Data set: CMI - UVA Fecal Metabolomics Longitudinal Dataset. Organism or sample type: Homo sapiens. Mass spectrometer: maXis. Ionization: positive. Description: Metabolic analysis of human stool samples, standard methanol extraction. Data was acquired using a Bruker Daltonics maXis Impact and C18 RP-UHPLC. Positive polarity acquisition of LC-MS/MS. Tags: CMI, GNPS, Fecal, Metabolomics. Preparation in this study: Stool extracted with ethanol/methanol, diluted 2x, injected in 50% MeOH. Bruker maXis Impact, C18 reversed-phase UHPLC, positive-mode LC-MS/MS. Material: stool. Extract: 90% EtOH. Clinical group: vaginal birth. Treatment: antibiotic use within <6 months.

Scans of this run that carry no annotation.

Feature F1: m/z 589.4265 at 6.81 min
{82.9435, 60}  {95.0848, 66}  {97.0664, 80}  {101.0695, 59}  {153.0439, 76}  {165.0709, 62}  {177.1653, 80}  {197.0853, 80}  {228.8922, 67}  {241.2520, 69}  {275.0998, 62}  {307.2647, 94}  {363.2207, 62}  {365.1534, 101}  {389.2891, 67}  {511.9159, 62}  {535.8026, 75}  {541.0623, 73}  {559.3273, 62}  {571.4360, 67}  {587.5043, 66}  {589.4330, 999}

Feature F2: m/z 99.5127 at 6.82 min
{78.9989, 157}  {84.9460, 99}  {88.0055, 213}  {92.9467, 77}  {97.0088, 999}  {98.0095, 102}

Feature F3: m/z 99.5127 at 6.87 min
{78.9989, 253}  {87.0038, 123}  {88.0045, 205}  {97.0086, 999}  {98.0074, 115}

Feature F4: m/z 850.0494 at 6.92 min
{97.1053, 89}  {116.9623, 89}  {152.9510, 97}  {153.0007, 94}  {205.1081, 92}  {220.7984, 92}  {227.9230, 201}  {235.0858, 97}  {241.1450, 97}  {258.9619, 92}  {269.9449, 102}  {313.2875, 127}  {321.2019, 92}  {335.8277, 104}  {359.2860, 109}  {365.1398, 102}  {470.9101, 94}  {741.1975, 107}  {781.3093, 94}  {807.9980, 999}  {809.0120, 277}  {850.0565, 191}

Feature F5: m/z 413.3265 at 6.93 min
{101.0621, 175}  {135.1140, 272}  {149.0617, 136}  {158.8968, 109}  {158.9823, 136}  {172.0826, 109}  {177.0091, 109}  {189.1643, 155}  {190.9034, 132}  {193.1197, 120}  {199.1524, 128}  {217.0162, 132}  {252.9995, 148}  {283.1852, 175}  {323.8688, 136}  {324.8599, 105}  {333.3109, 124}  {345.2012, 132}  {350.3111, 109}  {368.8394, 179}  {369.3656, 132}  {413.3240, 999}

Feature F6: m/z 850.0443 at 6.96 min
{123.0424, 106}  {155.9830, 92}  {175.9943, 163}  {213.0295, 108}  {227.9242, 118}  {228.9196, 106}  {234.9639, 88}  {245.9419, 177}  {246.9184, 130}  {299.9290, 128}  {319.9333, 120}  {337.1010, 90}  {338.9234, 104}  {359.9472, 90}  {388.9810, 94}  {411.9303, 165}  {432.9504, 114}  {501.2715, 88}  {589.4899, 94}  {675.9754, 230}  {807.9948, 999}  {850.0516, 220}

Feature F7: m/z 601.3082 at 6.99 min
{85.1013, 40}  {155.1427, 44}  {179.0722, 71}  {194.1534, 45}  {197.0775, 42}  {203.0198, 39}  {225.1053, 41}  {242.0289, 65}  {254.0556, 44}  {259.0376, 107}  {273.1128, 42}  {295.1333, 63}  {315.0891, 74}  {322.2346, 46}  {343.1349, 57}  {365.1524, 42}  {369.1107, 64}  {439.0641, 42}  {527.2487, 62}  {545.2455, 119}  {599.4103, 108}  {601.3149, 999}

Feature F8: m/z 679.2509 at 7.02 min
{144.0903, 103}  {173.0975, 106}  {180.9221, 100}  {218.9495, 109}  {229.9431, 103}  {247.0444, 100}  {247.1396, 100}  {261.1501, 132}  {263.9581, 123}  {285.1414, 115}  {306.8178, 112}  {333.8664, 141}  {337.1049, 330}  {365.1417, 999}  {366.1232, 152}  {375.2068, 181}  {449.2099, 100}  {483.8418, 98}  {545.2066, 121}  {545.2570, 158}  {602.6420, 121}  {676.9715, 98}

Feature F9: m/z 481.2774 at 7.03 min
{85.0313, 100}  {111.0837, 90}  {121.0660, 65}  {180.8424, 73}  {189.1101, 65}  {190.1336, 90}  {194.9251, 83}  {206.9952, 75}  {222.0589, 80}  {238.9890, 78}  {266.2905, 70}  {284.9594, 120}  {291.2411, 75}  {314.7600, 80}  {319.7940, 60}  {342.2255, 65}  {353.1419, 73}  {399.3022, 83}  {425.0371, 60}  {434.8115, 100}  {476.7569, 73}  {481.2729, 999}

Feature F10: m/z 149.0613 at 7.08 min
{77.0390, 88}  {105.0345, 521}  {116.9734, 682}  {118.8880, 64}  {126.9618, 67}  {130.9659, 108}  {149.0609, 999}

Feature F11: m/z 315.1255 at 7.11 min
{77.0377, 55}  {94.0363, 31}  {101.1293, 43}  {105.0350, 236}  {109.1019, 70}  {113.0756, 31}  {117.0721, 70}  {118.0710, 81}  {133.1045, 40}  {147.1024, 53}  {149.0597, 999}  {150.0634, 299}  {151.0657, 65}  {156.9954, 40}  {192.0792, 58}  {224.0668, 36}  {248.9876, 60}  {255.1500, 43}  {264.9781, 41}  {271.9840, 76}  {313.0671, 60}

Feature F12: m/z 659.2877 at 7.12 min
{116.0806, 41}  {133.9794, 40}  {157.0958, 61}  {168.8292, 39}  {217.0185, 36}  {255.2114, 43}  {270.0996, 35}  {297.1251, 39}  {317.1066, 36}  {337.0244, 40}  {338.7696, 52}  {343.1345, 41}  {349.2493, 40}  {382.1793, 48}  {385.6627, 39}  {397.1430, 38}  {409.7707, 48}  {421.3347, 40}  {429.2901, 40}  {465.3752, 45}  {640.3208, 48}  {659.2894, 999}

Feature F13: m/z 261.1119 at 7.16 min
{91.8921, 75}  {105.0744, 135}  {109.1061, 127}  {116.9707, 113}  {126.9652, 52}  {127.0066, 99}  {135.1166, 66}  {135.8700, 83}  {138.9836, 69}  {156.8899, 66}  {165.0946, 166}  {170.9993, 52}  {173.0252, 66}  {176.9894, 110}  {183.1002, 124}  {184.9713, 75}  {210.8854, 105}  {231.1383, 66}  {251.9138, 86}  {254.9082, 58}  {256.8864, 61}  {261.1138, 999}

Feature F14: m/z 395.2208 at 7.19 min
{115.9596, 357}  {116.9797, 233}  {123.0805, 203}  {138.9662, 233}  {145.0194, 259}  {145.1054, 222}  {153.0223, 225}  {156.9815, 330}  {159.1196, 327}  {187.0289, 255}  {213.0429, 199}  {215.0722, 192}  {295.1953, 210}  {313.1667, 315}  {331.1753, 706}  {333.1745, 406}  {349.1882, 702}  {350.1934, 436}  {351.1903, 293}  {367.2016, 999}  {368.2004, 349}  {369.2000, 492}

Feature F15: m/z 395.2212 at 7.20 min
{115.9635, 429}  {116.9792, 208}  {124.9880, 268}  {129.9904, 238}  {131.0002, 531}  {140.9867, 349}  {148.9621, 280}  {174.9911, 408}  {177.0091, 238}  {181.0265, 323}  {184.9852, 446}  {187.0220, 196}  {189.0081, 230}  {197.0690, 306}  {221.0863, 242}  {257.1040, 247}  {271.1320, 204}  {313.1749, 387}  {331.1858, 387}  {349.2006, 234}  {367.2056, 999}  {393.2273, 230}

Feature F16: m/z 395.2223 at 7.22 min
{89.0590, 118}  {115.9641, 256}  {116.9748, 118}  {130.9995, 348}  {140.9868, 130}  {158.9788, 133}  {162.9788, 130}  {169.0134, 180}  {174.9919, 365}  {189.0076, 199}  {195.0697, 144}  {313.1727, 178}  {315.1677, 263}  {331.1797, 523}  {332.1848, 133}  {333.1808, 241}  {333.8181, 128}  {349.1909, 805}  {351.1882, 135}  {353.2870, 227}  {367.2026, 999}  {369.1937, 130}

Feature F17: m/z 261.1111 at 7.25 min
{113.9613, 74}  {115.9668, 128}  {126.0568, 124}  {145.0298, 139}  {163.0944, 116}  {163.9806, 124}  {167.0395, 89}  {167.1082, 135}  {190.9944, 128}  {200.1975, 58}  {211.8900, 62}  {216.1172, 120}  {221.0803, 124}  {233.8992, 97}  {235.8990, 85}  {238.8764, 147}  {243.2179, 108}  {254.9045, 302}  {256.9490, 54}  {261.1103, 999}

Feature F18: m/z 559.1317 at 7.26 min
{80.9467, 34}  {97.0627, 32}  {193.0891, 31}  {194.1416, 32}  {206.1302, 35}  {224.0731, 32}  {225.0731, 38}  {226.0666, 37}  {239.0941, 36}  {253.9097, 31}  {266.9971, 47}  {269.0749, 34}  {299.0233, 35}  {299.0621, 58}  {357.0714, 54}  {365.1390, 33}  {373.0944, 47}  {393.2367, 42}  {517.0026, 39}  {527.3279, 36}  {557.3459, 47}  {559.1302, 999}

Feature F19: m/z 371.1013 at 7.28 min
{75.0252, 198}  {75.0472, 118}  {77.0051, 146}  {91.0563, 228}  {95.0157, 418}  {99.0635, 124}  {114.0334, 118}  {131.0895, 165}  {147.1189, 168}  {233.0795, 160}  {250.9622, 149}  {267.0015, 314}  {285.0131, 567}  {299.0622, 231}  {331.3064, 999}  {332.3163, 237}  {349.3181, 140}  {355.0155, 264}  {355.0747, 553}  {356.0741, 201}  {369.2588, 168}  {369.3497, 198}

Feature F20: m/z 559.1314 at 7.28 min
{80.9489, 48}  {108.0428, 42}  {208.0314, 32}  {224.0661, 52}  {225.0417, 56}  {227.0469, 36}  {268.9948, 40}  {286.0335, 34}  {287.0161, 34}  {299.0002, 32}  {299.0705, 74}  {300.0404, 36}  {301.0650, 35}  {355.0731, 48}  {357.0710, 84}  {359.0724, 55}  {372.0961, 82}  {373.1068, 68}  {460.2036, 35}  {557.2599, 40}  {557.2930, 32}  {559.1307, 999}

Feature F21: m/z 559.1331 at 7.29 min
{79.0539, 65}  {123.0407, 47}  {139.1176, 83}  {154.9998, 60}  {169.9557, 42}  {176.9825, 40}  {194.1997, 42}  {207.0279, 46}  {225.0430, 51}  {228.9084, 68}  {249.1156, 55}  {270.9751, 42}  {279.1653, 68}  {298.8859, 74}  {357.0690, 43}  {365.7897, 46}  {373.0922, 57}  {385.7337, 71}  {470.9803, 65}  {490.6840, 43}  {519.2692, 54}  {559.1299, 999}

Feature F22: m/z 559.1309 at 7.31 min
{90.0633, 84}  {115.9672, 89}  {188.1049, 131}  {193.0021, 82}  {223.0654, 82}  {225.0667, 87}  {226.0776, 87}  {230.8808, 89}  {239.1391, 82}  {256.0055, 134}  {281.1443, 92}  {301.0598, 164}  {351.0464, 94}  {370.9422, 102}  {376.0811, 102}  {395.0169, 97}  {418.0286, 104}  {430.0963, 84}  {530.6985, 94}  {547.3257, 124}  {557.3496, 141}  {559.1356, 999}

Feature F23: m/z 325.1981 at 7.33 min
{118.9684, 157}  {137.0006, 179}  {157.0183, 222}  {157.1237, 179}  {158.1933, 209}  {179.1825, 205}  {195.1011, 161}  {197.0805, 153}  {199.1692, 161}  {203.8694, 166}  {210.8849, 244}  {212.8804, 161}  {235.1055, 205}  {236.2012, 305}  {243.8910, 161}  {261.8976, 584}  {266.2619, 240}  {285.1081, 218}  {295.2985, 205}  {305.2359, 170}  {322.2244, 166}  {325.1988, 999}

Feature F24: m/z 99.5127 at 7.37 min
{83.9947, 114}  {87.0066, 78}  {88.0022, 445}  {89.0033, 57}  {97.0102, 999}  {97.0496, 51}  {98.0082, 93}

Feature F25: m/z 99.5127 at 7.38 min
{78.9780, 103}  {79.0975, 81}  {79.1074, 83}  {83.9963, 98}  {84.9457, 108}  {88.0033, 428}  {89.0035, 312}  {97.0104, 999}  {97.0694, 93}  {98.0090, 284}

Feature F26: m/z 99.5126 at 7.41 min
{79.0003, 241}  {84.9458, 57}  {88.0054, 376}  {93.0034, 122}  {97.0094, 999}  {98.0040, 366}

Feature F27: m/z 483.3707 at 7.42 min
{92.0532, 255}  {97.0935, 262}  {125.0998, 999}  {126.8347, 213}  {145.0070, 298}  {147.1183, 205}  {163.1093, 255}  {171.1156, 198}  {172.1062, 205}  {177.9568, 312}  {189.1061, 496}  {195.0782, 255}  {227.1293, 290}  {233.9742, 184}  {266.0203, 191}  {273.8298, 269}  {313.2800, 170}  {334.3499, 170}  {334.8140, 163}  {430.0148, 198}  {465.3803, 234}  {481.3622, 439}

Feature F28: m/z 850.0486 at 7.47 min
{166.9549, 89}  {168.0678, 91}  {190.1345, 99}  {228.9146, 329}  {236.9608, 175}  {245.9379, 175}  {247.0611, 89}  {247.9067, 89}  {248.9155, 164}  {265.2601, 126}  {309.9770, 89}  {337.9886, 106}  {350.0190, 109}  {356.1871, 91}  {531.2178, 101}  {583.9709, 99}  {675.9916, 164}  {807.8253, 147}  {807.9995, 999}  {808.9991, 293}  {847.5682, 94}  {850.0445, 218}

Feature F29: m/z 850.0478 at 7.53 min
{86.0951, 91}  {122.9917, 91}  {133.1017, 86}  {149.0860, 89}  {175.1324, 94}  {180.8757, 96}  {212.9223, 108}  {243.0764, 84}  {248.9118, 135}  {253.1462, 82}  {256.9667, 82}  {278.8459, 82}  {297.9370, 149}  {309.1207, 82}  {324.9252, 91}  {411.2027, 130}  {563.9429, 86}  {609.4618, 84}  {668.9670, 86}  {775.9700, 98}  {807.9969, 999}  {808.9825, 199}

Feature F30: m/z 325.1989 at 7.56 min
{99.1172, 123}  {115.9629, 330}  {116.9720, 158}  {123.0414, 119}  {130.9504, 119}  {136.0716, 142}  {148.9589, 138}  {181.1250, 115}  {189.1112, 127}  {192.8698, 273}  {195.1019, 158}  {215.8910, 461}  {235.0518, 135}  {235.8992, 269}  {243.8862, 377}  {253.9091, 138}  {261.8979, 999}  {263.8981, 207}  {279.9069, 457}  {281.8878, 146}  {284.2665, 119}  {325.1984, 826}

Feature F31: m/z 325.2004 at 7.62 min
{81.0727, 286}  {115.9645, 166}  {116.9697, 301}  {126.9714, 306}  {184.9249, 151}  {192.8742, 201}  {217.8858, 171}  {228.8901, 151}  {233.9017, 336}  {243.8978, 361}  {244.8873, 251}  {246.9027, 146}  {251.9070, 191}  {259.8993, 186}  {261.8958, 713}  {263.8939, 161}  {279.9096, 181}  {280.8878, 171}  {284.8572, 226}  {323.1446, 371}  {323.2032, 171}  {325.1991, 999}

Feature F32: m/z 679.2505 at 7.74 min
{87.0593, 162}  {111.0472, 204}  {124.0860, 297}  {176.9829, 127}  {184.8911, 166}  {269.1024, 170}  {297.0099, 166}  {312.8184, 185}  {327.3011, 150}  {337.0150, 162}  {337.1111, 301}  {338.0902, 212}  {353.2866, 135}  {365.1413, 999}  {366.1389, 637}  {367.1547, 174}  {459.2838, 177}  {495.3994, 127}  {633.3688, 131}  {658.3354, 135}  {677.4278, 127}  {677.4556, 166}

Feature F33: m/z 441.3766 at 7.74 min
{107.0889, 129}  {109.0645, 92}  {114.9568, 118}  {121.0642, 102}  {121.0994, 89}  {139.9879, 89}  {140.0885, 92}  {147.1161, 89}  {149.1366, 143}  {150.0983, 100}  {151.9410, 92}  {157.0978, 110}  {178.1077, 116}  {195.0219, 94}  {197.0866, 151}  {211.0964, 110}  {227.1863, 129}  {288.2485, 154}  {384.7851, 94}  {409.3485, 110}  {439.8494, 92}  {441.3752, 999}

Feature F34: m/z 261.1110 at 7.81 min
{102.9687, 72}  {105.9429, 107}  {106.0734, 80}  {114.0938, 57}  {115.9631, 97}  {118.9668, 67}  {119.9583, 72}  {130.9477, 120}  {139.9803, 70}  {202.8980, 62}  {218.0963, 120}  {221.0795, 97}  {228.8852, 87}  {231.8843, 57}  {233.8983, 140}  {237.8866, 27}  {243.8898, 67}  {251.9058, 97}  {252.9070, 72}  {253.9062, 127}  {255.9096, 80}  {261.1127, 999}

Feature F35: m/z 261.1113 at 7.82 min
{115.9673, 350}  {117.9605, 115}  {165.1634, 115}  {170.9948, 105}  {196.8750, 105}  {202.8715, 194}  {205.8886, 127}  {210.8780, 73}  {213.0855, 76}  {213.8924, 111}  {215.8939, 165}  {216.0830, 102}  {216.8785, 95}  {220.8703, 181}  {226.0295, 162}  {228.8979, 80}  {231.8833, 124}  {233.8944, 83}  {235.9140, 80}  {236.8948, 83}  {245.1080, 150}  {261.1117, 999}

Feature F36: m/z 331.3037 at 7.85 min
{75.0268, 129}  {85.1006, 122}  {97.0357, 136}  {97.1031, 210}  {103.0574, 192}  {107.0514, 210}  {113.0780, 248}  {117.0692, 286}  {117.9582, 154}  {129.0738, 126}  {143.0900, 122}  {149.0725, 154}  {201.1673, 227}  {211.0736, 143}  {222.8653, 119}  {235.9004, 140}  {258.8698, 154}  {263.8705, 119}  {293.2788, 168}  {313.3016, 150}  {314.3034, 119}  {331.3074, 999}

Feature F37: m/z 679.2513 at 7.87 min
{93.0640, 71}  {95.0874, 79}  {101.0981, 87}  {108.0859, 512}  {135.1166, 77}  {158.9863, 73}  {171.1197, 135}  {175.1355, 337}  {176.1443, 87}  {233.0820, 83}  {251.1335, 94}  {267.1226, 75}  {331.1949, 106}  {337.1031, 560}  {338.1073, 133}  {365.1387, 999}  {366.1411, 102}  {387.2560, 110}  {427.1971, 73}  {429.7520, 77}  {533.5007, 83}  {676.4893, 100}

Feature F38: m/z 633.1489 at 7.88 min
{89.0603, 157}  {95.0865, 142}  {105.0662, 127}  {113.0571, 138}  {123.0071, 157}  {151.0220, 195}  {188.1050, 138}  {200.1008, 138}  {202.0959, 127}  {208.0335, 138}  {225.0599, 127}  {267.1690, 183}  {268.8267, 142}  {287.0139, 270}  {334.2090, 135}  {337.1054, 135}  {356.0761, 251}  {357.0729, 172}  {372.1017, 277}  {457.7093, 161}  {630.5847, 150}  {633.1513, 999}

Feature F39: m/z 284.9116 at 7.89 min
{85.0303, 95}  {89.0626, 110}  {97.0994, 95}  {109.0687, 81}  {115.9655, 328}  {139.9939, 88}  {159.1449, 81}  {169.0869, 99}  {192.8722, 121}  {215.8931, 145}  {220.8674, 117}  {222.0764, 106}  {228.8945, 86}  {230.8779, 242}  {233.8963, 136}  {243.8847, 306}  {253.9025, 130}  {261.8979, 999}  {263.8934, 253}  {279.9056, 301}  {281.9036, 211}  {283.2682, 156}

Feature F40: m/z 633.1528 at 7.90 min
{137.0973, 89}  {207.1005, 93}  {223.0594, 83}  {225.0573, 134}  {226.0414, 199}  {231.0286, 93}  {248.9870, 89}  {250.9671, 144}  {278.9715, 74}  {283.0460, 72}  {287.0104, 106}  {308.8980, 85}  {355.0722, 129}  {357.0662, 180}  {365.1371, 100}  {372.0971, 202}  {373.1011, 115}  {377.0953, 89}  {432.0994, 134}  {558.0234, 89}  {631.4741, 132}  {633.1503, 999}

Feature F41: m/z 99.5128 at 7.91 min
{77.9326, 62}  {78.9984, 135}  {88.0036, 460}  {88.9927, 88}  {92.0312, 78}  {97.0096, 999}  {97.9951, 62}  {98.0092, 142}

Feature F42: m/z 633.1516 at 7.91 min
{82.0651, 41}  {97.0656, 46}  {133.0972, 44}  {149.0593, 50}  {174.0041, 45}  {207.1060, 42}  {210.9948, 44}  {223.0631, 87}  {225.0413, 126}  {250.9774, 44}  {268.0025, 85}  {285.0146, 131}  {355.0655, 51}  {357.0649, 49}  {359.9935, 63}  {363.2820, 44}  {368.2327, 43}  {372.0831, 49}  {431.0906, 46}  {433.0909, 42}  {436.1122, 44}  {633.1501, 999}

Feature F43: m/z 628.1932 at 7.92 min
{167.0561, 185}  {191.0015, 211}  {207.0361, 407}  {223.0665, 999}  {225.0437, 655}  {227.0360, 170}  {267.0008, 250}  {268.9780, 279}  {281.0528, 230}  {282.0469, 156}  {284.0345, 154}  {285.0032, 318}  {297.0814, 146}  {299.0612, 457}  {355.0729, 949}  {356.0742, 415}  {359.0360, 177}  {371.1012, 881}  {372.1087, 250}  {373.0970, 256}  {429.0914, 269}  {445.1358, 209}

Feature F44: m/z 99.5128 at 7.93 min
{75.9236, 35}  {78.9994, 103}  {88.0046, 488}  {89.0004, 63}  {96.0260, 32}  {97.0101, 999}  {98.0036, 173}

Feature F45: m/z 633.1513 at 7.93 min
{127.0741, 42}  {165.0902, 48}  {177.1005, 44}  {191.0020, 46}  {193.0089, 62}  {223.0676, 83}  {224.0606, 38}  {225.0417, 53}  {226.0510, 81}  {227.0424, 51}  {231.0947, 44}  {267.0105, 57}  {283.0578, 43}  {285.0102, 42}  {332.8337, 44}  {355.0701, 40}  {356.0758, 68}  {358.0761, 69}  {373.1064, 126}  {432.1121, 40}  {447.1381, 38}  {633.1508, 999}

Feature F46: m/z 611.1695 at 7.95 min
{163.9926, 134}  {169.0522, 108}  {207.0361, 300}  {224.0673, 105}  {225.0438, 352}  {239.0887, 120}  {250.9683, 137}  {267.0049, 273}  {283.0288, 151}  {285.0081, 266}  {300.0655, 129}  {348.7300, 134}  {355.0334, 170}  {355.0742, 999}  {356.0737, 381}  {357.0659, 146}  {368.8233, 105}  {371.1053, 448}  {372.1051, 144}  {373.0821, 105}  {429.0865, 113}  {609.3584, 628}

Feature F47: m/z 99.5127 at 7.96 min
{76.9315, 103}  {88.0034, 440}  {89.0026, 299}  {97.0079, 999}  {97.0515, 50}

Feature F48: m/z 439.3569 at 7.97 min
{86.0956, 88}  {121.0992, 90}  {125.1319, 98}  {133.1007, 154}  {133.9318, 62}  {135.0808, 96}  {135.1180, 60}  {146.1051, 68}  {147.0847, 64}  {149.1005, 62}  {179.0719, 79}  {189.1627, 58}  {205.1615, 60}  {268.1622, 88}  {283.2122, 71}  {295.3045, 77}  {359.2497, 71}  {387.1817, 86}  {397.0786, 79}  {402.7957, 62}  {437.2545, 77}  {439.3592, 999}

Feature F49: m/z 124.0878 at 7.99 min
{82.9363, 69}  {115.9646, 131}  {116.9745, 167}  {124.0896, 999}

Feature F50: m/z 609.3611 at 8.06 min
{80.9484, 255}  {142.0769, 140}  {155.0330, 129}  {170.1112, 108}  {171.0615, 115}  {189.0946, 115}  {190.9036, 122}  {192.0000, 104}  {193.1839, 122}  {213.9739, 104}  {251.1631, 122}  {265.1482, 104}  {285.0113, 122}  {375.1848, 122}  {474.7938, 104}  {480.6603, 122}  {499.1398, 122}  {509.3739, 104}  {528.9258, 122}  {542.1600, 122}  {606.5194, 162}  {609.3630, 999}

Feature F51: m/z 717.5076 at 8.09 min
{81.0351, 200}  {99.0788, 329}  {108.0855, 196}  {117.0910, 999}  {157.1045, 458}  {175.1325, 308}  {176.1334, 175}  {186.1258, 932}  {207.1468, 233}  {215.1455, 191}  {233.0679, 183}  {233.1730, 283}  {274.1914, 179}  {307.2794, 216}  {331.2136, 258}  {355.1475, 208}  {447.2882, 608}  {505.3354, 270}  {563.3747, 595}  {621.4116, 300}  {622.4279, 270}  {680.4794, 254}

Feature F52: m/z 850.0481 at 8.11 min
{111.9771, 86}  {125.9925, 54}  {182.8691, 59}  {199.0131, 50}  {227.9320, 77}  {228.0297, 51}  {229.0370, 58}  {232.9249, 73}  {245.9423, 121}  {270.7535, 50}  {279.1944, 50}  {299.9298, 54}  {319.1149, 69}  {454.9418, 54}  {481.9912, 59}  {675.9888, 140}  {695.9880, 52}  {775.5856, 50}  {808.0042, 999}  {809.0132, 70}  {813.8632, 51}  {850.0402, 197}

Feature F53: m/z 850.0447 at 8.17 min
{123.0434, 38}  {165.9479, 62}  {177.1661, 42}  {191.0605, 38}  {225.9344, 50}  {230.9360, 38}  {248.9192, 91}  {254.9703, 56}  {265.2567, 38}  {286.0388, 37}  {359.9537, 41}  {373.1057, 48}  {389.9384, 49}  {469.8210, 45}  {524.3291, 39}  {538.3843, 37}  {563.9733, 44}  {675.9900, 48}  {808.0018, 999}  {809.0097, 146}  {810.0144, 83}  {850.0501, 103}

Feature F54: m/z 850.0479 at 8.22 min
{95.0087, 68}  {101.9931, 75}  {138.0519, 97}  {144.9784, 73}  {166.1288, 85}  {182.9718, 118}  {195.1025, 71}  {196.1055, 68}  {208.9585, 78}  {212.9167, 132}  {227.9242, 132}  {246.9226, 80}  {257.9261, 96}  {265.2531, 120}  {299.9326, 122}  {319.9341, 99}  {389.9776, 108}  {409.9624, 77}  {675.9751, 145}  {678.0021, 82}  {808.0002, 999}  {809.0068, 359}

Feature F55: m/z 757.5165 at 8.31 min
{112.0376, 32}  {115.0748, 34}  {117.0893, 63}  {123.0424, 31}  {125.0400, 30}  {133.0831, 31}  {140.0630, 31}  {166.0604, 30}  {184.0753, 77}  {186.1263, 48}  {188.0025, 36}  {228.9307, 39}  {233.1785, 37}  {265.9912, 33}  {275.2022, 31}  {298.1368, 31}  {430.4618, 33}  {534.6196, 36}  {554.3740, 31}  {585.8917, 30}  {726.3368, 32}  {757.5178, 999}

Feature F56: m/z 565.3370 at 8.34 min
{121.1007, 60}  {123.0413, 70}  {131.0743, 68}  {138.8227, 75}  {163.1475, 65}  {199.0619, 67}  {219.0025, 62}  {247.2465, 75}  {248.2423, 67}  {265.2549, 70}  {281.2950, 119}  {282.2813, 474}  {283.2393, 62}  {299.3102, 144}  {309.3269, 87}  {310.3172, 331}  {311.3131, 266}  {319.1945, 60}  {327.3443, 109}  {397.1379, 72}  {433.2123, 82}  {565.3350, 999}

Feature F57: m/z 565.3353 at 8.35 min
{133.0967, 97}  {137.1345, 97}  {155.1809, 80}  {165.1718, 87}  {177.1656, 162}  {184.1449, 95}  {189.9820, 85}  {243.0838, 99}  {265.2475, 121}  {266.2550, 85}  {281.2974, 129}  {282.2888, 475}  {283.2801, 121}  {284.2843, 133}  {299.3022, 218}  {309.3146, 95}  {310.3102, 885}  {327.3391, 354}  {367.1762, 112}  {421.2202, 87}  {433.3269, 102}  {565.3369, 999}

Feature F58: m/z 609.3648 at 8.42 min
{83.0883, 165}  {173.1006, 59}  {183.0135, 67}  {205.0819, 55}  {233.9009, 69}  {268.0190, 55}  {289.0913, 67}  {294.1405, 57}  {296.9926, 59}  {299.0635, 69}  {341.1322, 110}  {375.1556, 77}  {384.2130, 65}  {425.1560, 77}  {428.7389, 61}  {454.4500, 75}  {546.7182, 59}  {563.3732, 110}  {564.3582, 63}  {606.6096, 61}  {607.4488, 57}  {609.3609, 999}

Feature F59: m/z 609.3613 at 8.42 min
{87.0460, 71}  {95.0508, 67}  {97.0672, 78}  {117.0924, 67}  {121.0981, 66}  {145.0694, 67}  {178.0800, 78}  {193.0570, 67}  {198.9696, 85}  {199.0559, 73}  {265.2613, 103}  {277.1860, 78}  {309.3311, 76}  {355.0770, 67}  {356.0784, 71}  {369.2719, 76}  {373.0971, 83}  {462.1319, 71}  {544.6785, 80}  {560.5502, 71}  {563.3622, 85}  {609.3644, 999}

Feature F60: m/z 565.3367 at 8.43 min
{81.0719, 85}  {83.0846, 182}  {126.0669, 67}  {129.0933, 69}  {227.1005, 73}  {249.1104, 73}  {259.1116, 67}  {281.0952, 67}  {282.2831, 413}  {283.2873, 105}  {299.2699, 71}  {299.3093, 148}  {309.3208, 119}  {310.3140, 516}  {311.2870, 97}  {313.2911, 79}  {327.3333, 69}  {337.1078, 77}  {354.7152, 67}  {431.3676, 71}  {562.3445, 89}  {565.3353, 999}

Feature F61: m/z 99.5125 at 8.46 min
{78.9972, 136}  {83.9987, 297}  {88.0036, 659}  {89.0046, 111}  {97.0106, 999}  {98.0007, 118}

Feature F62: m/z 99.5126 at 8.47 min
{77.9664, 22}  {78.9993, 127}  {88.0040, 478}  {89.0012, 33}  {96.0103, 40}  {97.0106, 999}  {98.0070, 340}

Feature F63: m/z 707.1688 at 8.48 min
{209.0240, 94}  {215.8934, 65}  {225.0419, 63}  {225.0606, 96}  {266.0303, 134}  {287.0141, 81}  {299.0772, 84}  {315.9322, 60}  {346.9726, 62}  {355.0787, 84}  {357.0678, 150}  {361.0326, 71}  {365.1417, 150}  {371.1097, 106}  {372.0639, 62}  {372.1007, 115}  {373.1093, 106}  {418.0404, 69}  {431.0854, 93}  {449.2522, 75}  {705.3903, 62}  {707.1755, 999}
